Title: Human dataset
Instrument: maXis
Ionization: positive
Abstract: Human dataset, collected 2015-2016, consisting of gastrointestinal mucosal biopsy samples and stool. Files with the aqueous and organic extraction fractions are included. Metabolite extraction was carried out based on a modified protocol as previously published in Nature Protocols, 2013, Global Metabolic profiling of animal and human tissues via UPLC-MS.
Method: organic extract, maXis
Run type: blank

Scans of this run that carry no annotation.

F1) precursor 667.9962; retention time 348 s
661.808,36
626.626,33
624.033,116
623.027,195
622.103,85
622.026,1000
620.972,42
620.853,35
567.988,40
550.880,39
539.999,54
522.834,42
478.991,32
476.030,32
463.780,33
446.798,32
421.760,33
415.966,37
414.983,34
370.162,34
364.755,32
352.955,33
331.950,34
269.116,39
260.006,33
188.015,34
184.964,43
113.097,40

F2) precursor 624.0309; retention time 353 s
624.031,21
622.029,1000
558.015,40
540.005,108
477.989,49
475.991,34
455.987,20
393.970,27

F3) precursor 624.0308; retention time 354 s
624.031,24
622.028,1000
558.015,45
540.004,130
477.987,55
475.992,28
455.985,28
413.975,25
393.970,35
331.954,23

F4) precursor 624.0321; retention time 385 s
624.033,22
622.029,1000
558.015,44
541.008,21
540.005,125
477.989,49
475.992,27
455.986,26
413.975,21
393.970,31
331.953,22

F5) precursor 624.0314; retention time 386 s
624.031,26
622.029,1000
558.015,48
540.004,133
477.988,49
475.992,39
455.986,27
413.976,20
393.969,36
331.952,22

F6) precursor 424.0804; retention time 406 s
297.065,102
296.025,157
278.022,118
269.985,113
266.962,131
261.032,84
248.996,87
248.942,182
246.001,85
240.976,106
239.970,116
237.027,92
222.962,121
221.960,436
214.995,87
212.986,84
193.970,143
182.962,94
181.966,112
177.970,255
165.997,94
160.967,92
150.028,118
149.048,88
149.023,1000
147.980,96
117.959,93
105.034,144

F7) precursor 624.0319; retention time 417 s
624.033,27
622.028,1000
558.015,45
541.007,20
540.004,140
477.987,61
475.992,39
455.987,22
413.975,22
393.969,30
331.953,21

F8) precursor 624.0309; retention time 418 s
624.033,21
622.029,1000
558.016,38
540.005,117
477.987,50
475.993,24
455.986,24
393.969,36

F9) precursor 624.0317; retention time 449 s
624.033,30
622.029,1000
558.015,40
540.004,138
477.988,53
475.992,35
455.987,30
415.971,23
413.975,24
393.970,40
331.954,22

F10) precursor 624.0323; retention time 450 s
624.032,26
622.028,1000
558.015,48
541.008,21
540.005,138
477.987,56
475.992,34
455.986,27
415.971,24
393.970,32

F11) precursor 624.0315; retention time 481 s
622.029,1000
558.015,43
540.005,122
477.989,53
475.993,38
455.987,31
415.972,25
413.976,25
393.970,30
331.954,27

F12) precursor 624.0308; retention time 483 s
624.033,25
622.029,1000
558.015,49
540.006,127
477.988,60
475.993,34
455.986,29
413.976,24
393.970,38

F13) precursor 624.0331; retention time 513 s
624.032,22
622.029,1000
558.015,45
541.007,21
540.005,124
477.988,60
475.992,31
455.986,28
415.972,24
413.978,20
393.970,44
331.953,24

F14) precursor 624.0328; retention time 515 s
624.033,26
622.029,1000
558.015,43
540.005,138
477.989,65
475.993,40
455.985,33
415.972,26
413.978,24
393.970,40

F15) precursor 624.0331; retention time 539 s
624.031,26
622.029,1000
558.014,53
540.004,145
477.988,64
475.992,32
455.985,30
415.972,23
413.976,24
393.970,36
331.953,22

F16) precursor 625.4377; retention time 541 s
623.035,411
622.032,1000
559.019,22
558.021,57
541.012,53
540.008,123
478.993,34
477.991,60
475.995,27
455.990,54
415.973,34
393.973,51
351.961,21
331.955,27

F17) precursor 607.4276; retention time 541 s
411.227,142
348.194,194
347.189,221
345.196,148
330.184,205
329.180,418
312.170,358
311.165,849
310.162,1000
254.134,239
240.083,432
212.048,213
202.030,534
198.033,185
189.014,194
188.013,457
184.018,931
173.996,205
170.002,809
159.982,248
143.986,137
143.949,208
142.006,566
141.972,156
131.986,184
129.970,310
127.992,239
113.976,372

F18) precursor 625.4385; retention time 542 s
623.035,457
622.032,1000
559.021,22
558.020,52
541.011,41
540.008,148
478.992,31
477.992,66
475.995,44
455.988,34
415.973,25
413.980,32
393.972,37
331.954,32
289.943,22

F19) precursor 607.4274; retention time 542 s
365.203,155
348.193,204
347.188,347
329.179,266
313.173,165
311.167,680
310.160,1000
307.131,196
268.114,146
254.095,165
240.082,263
212.050,262
202.030,215
198.035,224
188.041,161
188.014,339
187.006,162
184.019,648
170.004,463
159.982,193
155.985,166
144.959,144
142.980,188
142.010,196
141.968,258
131.955,170
129.970,358
127.991,243

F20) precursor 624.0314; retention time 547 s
624.034,25
622.029,1000
558.015,49
541.006,22
540.005,153
477.989,71
475.992,36
455.985,28
415.971,23
413.977,21
393.970,33
331.954,22

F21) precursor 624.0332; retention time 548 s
624.030,32
622.028,1000
558.016,51
540.005,138
477.988,67
475.992,34
455.987,34
415.971,25
413.977,29
393.970,46
331.953,27

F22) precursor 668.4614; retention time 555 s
623.028,185
622.101,79
622.028,1000
607.763,48
540.014,139
477.979,90
430.208,56
415.971,73
415.246,47
412.206,55
406.235,47
370.262,47
370.059,50
351.269,56
339.195,72
338.183,90
330.177,46
329.176,72
310.155,69
247.912,50
243.057,57
238.069,48
229.956,59
226.065,49
191.978,76
173.991,45
142.003,45
113.974,48

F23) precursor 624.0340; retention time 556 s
624.033,26
622.029,1000
558.016,46
541.006,20
540.005,137
477.988,54
475.991,42
455.987,31
413.975,26
393.970,51
331.953,20

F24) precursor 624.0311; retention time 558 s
624.032,32
622.029,1000
558.016,53
541.005,26
540.005,135
477.989,58
475.993,33
455.986,36
413.976,24
393.969,38
351.959,28

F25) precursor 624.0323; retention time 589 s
624.032,28
622.029,1000
558.015,48
541.006,21
540.005,124
477.988,53
475.993,38
455.986,28
415.972,26
413.978,24
393.969,48
351.958,21
331.953,29
289.942,21

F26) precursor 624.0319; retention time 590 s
624.031,27
622.029,1000
558.015,44
541.008,25
540.005,130
477.988,60
475.991,43
455.986,35
415.971,20
413.975,27
393.970,36
331.952,26

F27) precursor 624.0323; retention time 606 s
624.034,28
622.029,1000
558.015,38
540.005,127
477.988,58
475.993,33
455.986,30
413.977,20
393.969,40

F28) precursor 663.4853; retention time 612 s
622.029,1000
562.564,95
540.986,104
540.001,146
527.193,95
463.349,98
376.226,143
375.220,139
357.213,129
342.198,104
340.212,95
339.200,131
338.189,327
337.185,95
336.176,192
293.274,125
280.118,117
271.093,106
226.056,157
188.014,207
185.028,148
184.018,192
170.003,151
160.990,97
155.993,168
137.063,104
128.964,101
111.982,93

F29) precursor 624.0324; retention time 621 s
624.032,26
622.029,1000
558.015,47
540.005,143
477.989,62
475.992,35
455.984,38
415.971,22
413.976,33
393.969,36
331.954,28
289.941,22

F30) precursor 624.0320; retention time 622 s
624.032,28
622.029,1000
558.014,43
541.008,21
540.006,136
477.988,56
475.993,37
455.987,32
415.972,24
413.977,26
393.970,37
